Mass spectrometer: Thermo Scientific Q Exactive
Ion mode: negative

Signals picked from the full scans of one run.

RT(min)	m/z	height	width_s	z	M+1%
13.32	300.049	5.6e5	17	1	11
13.32	244.113	5.3e5	181	-	-
13.34	323.029	1.3e6	14	1	9
13.34	289.010	1.1e6	8	-	-
13.34	333.060	1.0e6	8	-	-
13.34	205.035	8.7e5	19	1	7
13.34	98.967	6.8e5	7	-	-
13.34	296.052	6.5e5	8	-	-
13.34	169.985	6.2e5	12	-	-
13.34	166.975	6.2e5	12	-	-
13.34	585.048	4.7e5	7	-	-
13.34	132.900	4.5e5	7	-	-
13.34	137.892	3.1e5	7	-	-
13.34	429.105	2.6e5	7	-	-
13.37	535.085	1.3e6	10	2	37
13.37	110.985	1.0e6	15	-	-
13.37	213.948	3.0e5	8	-	-
13.37	92.975	2.6e5	319	-	-
13.40	540.053	6.3e5	10	1	19
13.40	101.024	6.0e5	164	-	-
13.40	247.971	5.3e5	23	1	12
13.43	75.009	1.3e6	140	-	-
13.43	318.096	5.4e5	8	-	-
13.49	445.053	1.2e6	8	1	10
13.49	275.125	9.4e5	10	1	11
13.49	402.995	6.9e5	22	-	-
13.49	229.012	2.8e5	15	-	-
13.49	187.109	2.6e5	10	-	-
13.51	667.566	1.6e6	7	-	-
13.51	639.105	1.6e6	7	2	46
13.51	668.564	1.6e6	7	1	41
13.51	335.025	1.4e6	8	2	27
13.51	158.939	1.0e6	8	-	-
13.51	689.047	1.0e6	8	1	25
13.51	640.104	9.9e5	7	2	56
13.51	344.020	4.3e5	8	2	32
13.51	704.567	3.9e5	5	-	-
13.51	633.128	3.3e5	10	-	-
13.51	575.031	3.1e5	7	2	36
13.51	336.025	2.6e5	8	-	-
13.51	679.054	2.4e5	7	2	52
13.54	481.001	1.2e6	14	1	16
13.54	425.081	9.9e5	15	1	14
13.54	586.527	9.1e5	8	2	39
13.54	541.022	6.1e5	14	1	23
13.54	234.976	4.3e5	123	-	-
13.54	587.525	4.2e5	8	-	-
13.54	289.033	2.7e5	10	-	-
13.57	174.992	1.3e6	35	-	-
13.57	259.023	1.2e6	14	1	14
13.57	262.033	6.9e5	8	1	19
13.57	201.026	5.4e5	39	1	9
13.57	527.971	4.9e5	10	-	-
13.57	132.982	4.4e5	25	-	-
13.57	362.051	4.0e5	10	-	-
13.57	293.486	3.6e5	12	-	-
13.57	587.979	3.2e5	10	-	-
13.57	402.011	2.7e5	20	-	-
13.57	401.130	2.3e5	12	-	-
13.57	263.475	2.3e5	12	-	-
13.59	111.009	1.0e6	10	-	-
13.59	765.042	7.9e5	7	1	28
13.59	252.491	7.4e5	15	-	-
13.59	194.030	6.3e5	8	-	-
13.59	466.107	3.2e5	7	-	-
13.59	264.039	2.8e5	8	-	-
13.59	209.030	2.7e5	37	-	-
13.59	96.932	2.3e5	5	-	-
13.62	482.961	1.1e6	15	1	10
13.62	123.902	8.8e5	23	-	-
13.62	197.895	8.0e5	43	1	10
13.62	187.996	5.4e5	23	-	-
13.62	178.884	3.8e5	24	-	-
13.62	194.900	3.7e5	18	-	-
13.62	363.020	3.7e5	10	-	-
13.62	442.017	3.5e5	22	-	-
13.62	481.977	3.1e5	15	-	-
13.62	125.900	2.8e5	12	-	-
13.65	603.966	1.3e6	13	1	14
13.65	239.017	8.4e5	25	1	12
13.65	254.959	7.6e5	22	-	-
13.65	184.986	5.4e5	21	-	-
13.65	78.936	5.4e5	25	-	-
13.65	523.999	3.9e5	12	-	-
13.65	709.122	2.9e5	10	1	36
13.65	78.932	2.4e5	8	-	-
13.65	312.464	2.3e5	10	-	-
13.68	96.932	1.3e6	8	-	-
13.68	106.041	5.9e5	8	-	-
13.68	198.983	4.4e5	48	-	-
13.68	370.979	3.0e5	12	-	-
13.68	701.943	2.9e5	13	-	-
13.68	202.012	2.7e5	13	-	-
13.68	194.841	2.3e5	10	-	-
13.71	177.012	3.6e5	15	-	-
13.71	78.986	3.4e5	17	-	-
13.71	404.054	2.8e5	20	-	-
13.71	336.994	2.5e5	11	-	-
13.73	194.860	1.2e6	15	-	-
13.73	254.913	1.0e6	13	-	-
13.73	78.937	1.0e6	15	-	-
13.73	195.031	8.2e5	18	-	-
13.73	134.943	6.9e5	25	-	-
13.73	334.880	6.7e5	17	-	-
13.73	176.861	5.0e5	13	-	-
13.73	278.950	4.1e5	13	-	-
13.73	292.765	3.6e5	15	-	-
13.73	684.832	3.1e5	15	-	-
13.73	293.080	2.3e5	10	-	-
13.76	451.126	1.6e6	15	-	-
13.76	512.823	1.1e6	17	1	5
13.76	198.918	1.0e6	23	-	-
13.76	586.854	9.8e5	13	-	-
13.76	414.846	8.9e5	13	-	-
13.76	97.974	7.0e5	18	-	-
13.76	608.836	3.5e5	19	-	-
13.76	398.886	2.8e5	13	-	-
13.76	125.900	2.7e5	13	-	-
13.76	98.956	2.3e5	39	-	-
13.79	195.034	1.2e6	18	-	-
13.79	510.859	7.6e5	19	-	-
13.79	549.103	6.8e5	12	-	-
13.79	521.983	4.8e5	17	-	-
13.79	610.800	4.4e5	20	-	-
13.79	78.986	3.3e5	10	-	-
13.79	450.123	2.8e5	13	-	-
13.79	140.977	2.6e5	22	-	-
13.79	88.988	2.5e5	58	-	-
13.82	413.171	1.0e6	15	-	-
13.82	159.965	8.0e5	89	-	-
13.82	353.149	7.8e5	13	-	-
13.82	78.982	7.2e5	27	-	-
13.82	126.905	6.8e5	22	-	-
13.84	96.932	1.4e6	17	-	-
13.84	114.936	5.4e5	9	-	-
13.87	118.051	1.5e6	69	-	-
13.87	75.009	1.3e6	186	-	-
13.90	106.041	7.7e5	7	-	-
13.90	194.857	4.1e5	20	-	-
13.93	125.900	2.8e5	9	-	-
13.96	99.007	9.9e5	7	-	-
13.96	97.006	9.4e5	23	-	-
13.96	175.947	2.4e5	49	-	-
14.02	237.989	1.1e6	14	-	-
14.02	423.030	5.3e5	18	-	-
14.02	211.001	4.1e5	14	-	-
14.05	125.900	2.5e5	16	-	-
14.08	74.025	1.3e6	17	-	-
14.08	346.987	3.0e5	13	-	-
14.08	148.044	2.6e5	79	-	-
14.18	97.001	1.8e6	7	-	-
14.18	106.041	3.2e5	26	-	-
14.25	97.007	4.9e5	30	-	-
14.30	96.939	1.5e6	29	-	-
14.30	134.895	6.4e5	121	-	-
14.30	147.030	4.8e5	15	-	-
14.30	125.900	2.6e5	29	-	-
14.30	118.041	2.6e5	244	-	-
14.36	97.000	1.7e6	20	-	-
14.36	378.013	9.3e5	30	1	7
14.36	227.087	2.8e5	246	-	-
14.39	475.990	3.2e5	35	-	-
14.42	218.036	4.2e5	37	-	-
14.42	362.039	2.7e5	40	-	-
14.42	242.203	2.3e5	12	-	-
14.44	244.059	8.3e5	35	1	6
14.44	122.985	4.4e5	40	-	-
14.47	425.146	3.5e5	25	1	15
14.50	182.059	4.2e5	37	-	-
14.50	281.039	3.5e5	37	1	29
14.52	101.024	5.0e5	43	-	-
14.56	242.199	2.7e5	18	-	-
14.58	147.030	4.9e5	119	-	-
14.58	324.083	2.7e5	40	-	-
14.61	337.001	4.8e5	20	1	10
14.64	96.932	3.1e5	8	-	-
14.69	97.001	9.9e5	10	-	-
14.69	74.025	9.1e5	23	-	-
14.78	125.900	2.3e5	7	-	-
14.86	106.041	4.9e5	7	-	-
14.92	125.900	2.3e5	10	-	-
15.01	106.041	4.6e5	3	-	-
15.01	76.970	3.3e5	124	-	-
15.02	74.025	6.2e5	2	-	-
15.02	96.933	2.9e5	11	-	-
15.03	119.017	1.5e6	107	-	-
15.04	97.006	2.8e5	8	-	-
15.06	97.000	8.1e5	1	-	-
15.06	106.041	4.6e5	2	-	-
15.07	125.900	2.3e5	6	-	-
15.09	96.940	7.3e5	2	-	-
15.09	74.025	7.1e5	4	-	-
15.10	96.939	7.9e5	2	-	-
15.11	74.025	7.2e5	1	-	-
15.11	96.933	2.8e5	5	-	-
15.17	96.939	7.9e5	4	-	-
15.17	96.933	2.7e5	5	-	-
15.17	97.000	7.8e5	5	-	-
15.18	125.900	2.3e5	4	-	-
15.21	97.006	2.7e5	6	-	-
15.21	97.001	6.6e5	2	-	-
15.21	96.940	5.6e5	3	-	-
15.23	96.939	7.6e5	11	-	-
15.24	97.000	7.5e5	3	-	-
15.25	96.933	2.5e5	3	-	-
15.27	74.025	7.4e5	13	-	-
15.31	96.940	5.5e5	2	-	-
15.33	97.000	7.3e5	4	-	-
15.34	96.933	2.6e5	12	-	-
15.34	74.025	6.9e5	3	-	-
15.35	106.041	3.4e5	3	-	-
15.37	125.900	2.5e5	6	-	-
15.40	96.940	6.6e5	1	-	-
15.41	97.000	7.2e5	5	-	-
15.41	132.868	5.2e5	16	-	-
15.42	74.025	7.1e5	28	-	-
15.44	97.007	2.5e5	4	-	-
15.45	96.940	7.4e5	6	-	-
15.48	134.865	2.9e5	16	-	-
15.49	96.999	2.8e5	3	-	-
15.50	134.047	3.6e5	228	-	-
15.51	106.041	2.4e5	3	-	-
15.51	97.000	7.4e5	7	-	-
15.53	97.001	7.0e5	2	-	-
15.54	97.000	7.2e5	1	-	-
15.55	123.902	8.2e5	117	-	-
15.57	97.000	7.7e5	3	-	-
15.58	125.900	3.2e5	20	-	-
15.58	96.933	2.7e5	2	-	-
15.60	97.001	7.1e5	1	-	-
15.60	96.940	6.4e5	1	-	-
15.60	114.936	5.9e5	141	-	-
15.60	97.006	2.8e5	10	-	-
15.61	96.939	8.5e5	5	-	-
15.62	97.007	2.4e5	2	-	-
15.64	119.017	1.2e6	10	-	-
15.65	96.933	2.8e5	4	-	-
15.68	97.000	9.1e5	6	-	-
15.70	96.939	9.6e5	3	-	-
15.72	96.933	3.5e5	8	-	-
15.73	96.939	1.0e6	1	-	-
15.74	97.000	1.0e6	4	-	-
15.75	105.989	1.7e6	198	-	-
15.76	125.900	2.9e5	17	-	-
15.77	96.939	1.0e6	3	-	-
15.78	197.895	3.7e5	54	-	-
15.79	96.961	1.7e6	73	-	-
15.79	96.932	3.2e5	7	-	-
15.81	194.937	4.5e5	64	-	-
15.82	96.938	4.2e5	2	-	-
15.83	97.000	1.1e6	5	-	-
15.85	105.038	1.4e6	198	-	-
15.85	87.009	7.2e5	183	-	-
15.87	96.939	1.1e6	4	-	-
15.87	74.025	6.2e5	4	1	4
15.91	97.000	1.1e6	5	-	-
15.93	97.000	1.1e6	1	-	-
15.93	96.934	3.6e5	3	-	-
15.94	74.025	5.8e5	3	1	4
15.94	97.000	1.1e6	2	-	-
15.95	97.006	3.8e5	12	-	-
15.95	412.883	3.4e5	56	-	-
15.95	122.033	2.6e5	5	-	-
15.96	119.017	1.1e6	7	-	-
15.97	96.939	1.1e6	1	-	-
15.97	74.025	5.7e5	2	-	-
15.98	292.924	1.5e6	49	-	-
15.98	390.901	2.4e5	38	-	-
16.00	97.006	3.7e5	1	-	-
16.00	96.999	1.1e6	2	-	-
16.01	98.972	3.8e5	34	-	-
16.03	76.970	2.4e5	13	-	-
16.04	97.000	1.1e6	2	-	-
16.04	97.007	3.8e5	3	-	-
16.05	120.038	5.8e5	363	-	-
16.05	96.932	3.4e5	3	-	-
16.05	96.939	1.1e6	5	-	-
16.05	97.000	6.7e5	2	-	-
16.07	96.999	9.5e5	2	-	-
16.07	74.025	5.0e5	2	1	5
16.09	119.017	1.2e6	13	-	-
16.09	97.001	7.7e5	2	-	-
16.09	74.025	5.2e5	1	1	4
16.09	97.006	3.9e5	3	-	-
16.09	96.932	2.8e5	2	-	-
16.11	97.000	1.1e6	2	-	-
16.12	96.933	3.8e5	4	-	-
16.12	334.880	3.5e5	64	-	-
16.13	74.025	5.5e5	3	-	-
16.13	97.006	3.3e5	3	-	-
16.14	96.939	1.1e6	2	-	-
16.14	122.033	2.3e5	4	-	-
16.14	96.933	3.7e5	2	-	-
16.16	96.939	1.0e6	2	-	-
16.17	97.001	9.8e5	2	-	-
16.18	74.025	5.2e5	2	-	-
16.19	96.939	1.0e6	6	-	-
16.19	97.006	3.4e5	3	-	-
16.20	101.024	5.9e5	128	-	-
16.21	74.025	5.1e5	8	-	-
16.23	96.940	7.5e5	3	-	-
16.23	222.135	5.3e5	29	-	-
16.23	123.902	4.3e5	5	-	-
16.27	96.939	9.1e5	2	-	-
16.27	97.006	3.3e5	7	-	-
16.29	97.000	9.5e5	3	-	-
16.29	96.999	2.5e5	2	-	-
16.29	76.970	2.6e5	7	-	-
16.31	96.933	3.1e5	3	-	-
16.33	97.001	7.0e5	2	-	-
16.36	96.940	7.7e5	1	-	-
16.36	96.933	3.0e5	12	-	-
16.36	97.000	8.9e5	4	-	-
16.37	96.939	8.8e5	5	-	-
16.37	96.999	4.0e5	3	-	-
16.38	74.025	4.9e5	3	1	5
16.40	97.001	7.6e5	2	-	-
16.40	97.006	2.9e5	5	-	-
16.41	74.025	4.7e5	1	-	-
16.42	96.939	8.6e5	5	-	-
16.45	97.000	7.9e5	2	-	-
16.46	74.025	5.2e5	3	-	-
16.47	97.000	7.9e5	2	-	-
16.47	129.056	7.8e5	322	-	-
16.49	97.000	7.6e5	8	-	-
16.51	96.940	6.8e5	2	-	-
16.51	74.025	5.0e5	2	-	-
16.55	74.025	4.7e5	2	-	-
16.56	74.025	5.1e5	2	-	-
16.57	96.939	6.8e5	2	-	-
16.60	74.025	5.3e5	2	-	-
16.60	96.939	7.0e5	2	-	-
16.60	274.873	3.5e5	30	-	-
16.61	97.001	5.9e5	2	-	-
16.63	97.000	7.1e5	5	-	-
16.63	74.025	5.1e5	2	1	4
16.63	254.913	1.0e6	160	-	-
16.63	314.880	3.1e5	33	-	-
16.63	97.006	2.4e5	8	-	-
16.64	96.940	6.6e5	1	-	-
16.66	96.939	6.9e5	3	-	-
16.66	74.025	4.6e5	2	-	-
16.68	252.924	2.7e5	26	-	-
16.69	76.970	3.1e5	36	-	-
16.69	96.940	6.6e5	2	-	-
16.72	194.906	1.1e6	28	-	-
16.72	96.939	6.8e5	2	-	-
16.72	74.025	4.9e5	4	-	-
16.73	119.017	1.4e6	37	-	-
16.73	97.000	6.8e5	4	-	-
16.74	96.939	6.7e5	3	-	-
16.76	74.025	4.8e5	5	-	-
16.76	95.980	3.9e5	173	-	-
16.77	96.933	2.3e5	6	-	-
16.78	235.954	2.5e5	4	-	-
16.78	97.001	5.9e5	2	-	-
16.79	140.962	7.9e5	1	-	-
16.79	141.069	6.8e5	3	-	-
16.81	156.001	7.0e5	195	-	-
16.81	96.940	5.7e5	2	-	-
16.81	156.998	4.8e5	187	-	-
16.81	122.033	2.8e5	20	1	13
16.82	140.952	8.6e5	3	-	-
16.82	120.035	4.9e5	193	-	-
16.83	119.017	1.3e6	5	-	-
16.85	100.986	8.4e5	6	-	-
16.85	144.975	5.0e5	12	-	-
16.85	83.025	3.2e5	60	-	-
16.85	98.974	2.9e5	2	-	-
16.86	140.954	1.2e6	2	-	-
16.86	156.005	3.4e5	191	-	-
16.86	176.984	1.6e6	12	1	4
16.86	74.024	4.9e5	8	-	-
16.86	220.945	2.6e5	7	-	-
16.87	228.932	3.1e5	6	-	-
16.88	188.939	3.2e5	6	-	-
16.88	115.040	1.1e6	343	-	-
16.88	298.932	7.2e5	11	-	-
16.88	162.960	6.9e5	7	-	-
16.88	276.950	2.4e5	9	-	-
16.89	270.943	9.3e5	8	-	-
16.89	262.955	6.1e5	10	-	-
16.89	310.935	4.0e5	7	-	-
16.89	158.939	2.8e5	3	-	-
16.89	126.905	1.6e6	9	-	-
16.89	116.929	1.4e6	5	-	-
16.89	258.987	5.7e5	13	-	-
16.89	240.947	4.3e5	8	-	-
16.90	106.041	1.0e6	3	-	-
16.90	200.955	9.0e5	20	-	-
16.90	304.940	5.6e5	11	-	-
16.90	96.939	3.3e5	4	-	-
16.90	97.000	3.0e5	7	-	-
16.91	105.038	1.2e6	29	-	-
16.91	232.979	3.4e5	4	-	-
16.91	179.976	3.4e5	12	-	-
16.91	99.038	2.8e5	7	-	-
16.91	129.056	7.1e5	19	-	-
16.92	101.981	7.3e5	4	-	-
16.92	344.959	6.2e5	11	-	-
